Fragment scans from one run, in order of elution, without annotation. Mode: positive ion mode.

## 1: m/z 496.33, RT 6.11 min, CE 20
{86.10, 3}, {104.11, 62}
{105.11, 3}, {184.08, 100}
{185.08, 5}, {478.34, 5}
{494.33, 4}, {496.35, 85}

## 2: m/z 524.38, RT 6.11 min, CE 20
{86.10, 3}, {104.11, 79}
{105.11, 5}, {184.08, 100}
{185.08, 7}, {506.37, 5}
{522.36, 57}, {524.38, 86}

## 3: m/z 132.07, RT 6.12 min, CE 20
{72.05, 29}, {73.07, 100}
{90.06, 65}

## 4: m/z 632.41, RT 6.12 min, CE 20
{385.32, 100}, {386.32, 33}
{403.33, 69}, {404.33, 28}
{421.34, 20}, {439.35, 30}
{579.36, 37}, {597.37, 27}
{615.38, 39}, {616.38, 22}

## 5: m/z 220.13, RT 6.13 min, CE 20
{90.06, 100}

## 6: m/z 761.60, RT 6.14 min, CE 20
{89.06, 4}, {184.08, 100}
{185.08, 11}, {758.58, 55}
{759.58, 81}, {761.60, 30}

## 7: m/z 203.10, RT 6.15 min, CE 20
{85.01, 85}, {102.04, 100}

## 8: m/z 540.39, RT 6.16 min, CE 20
{104.11, 100}, {184.08, 97}
{538.36, 14}, {538.40, 15}
{540.38, 47}

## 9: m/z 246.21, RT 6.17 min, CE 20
{246.21, 100}

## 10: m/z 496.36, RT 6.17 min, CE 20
{86.10, 3}, {104.11, 64}
{184.08, 100}, {185.08, 5}
{478.34, 5}, {494.33, 4}
{496.35, 91}

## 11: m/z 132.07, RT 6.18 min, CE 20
{72.05, 42}, {73.07, 98}
{86.06, 34}, {90.06, 100}
{114.06, 36}

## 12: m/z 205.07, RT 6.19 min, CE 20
{85.01, 95}, {102.04, 100}

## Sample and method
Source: Homo sapiens
Instrument: Bruker Impact II QqTOF
Study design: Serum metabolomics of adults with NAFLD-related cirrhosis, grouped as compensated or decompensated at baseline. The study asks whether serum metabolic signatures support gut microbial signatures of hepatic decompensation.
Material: serum
Clinical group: decompensated NAFLD-related cirrhosis
Method: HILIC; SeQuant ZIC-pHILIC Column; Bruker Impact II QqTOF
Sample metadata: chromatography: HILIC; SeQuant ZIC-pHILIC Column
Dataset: Cirrhosis-related metabolomics study
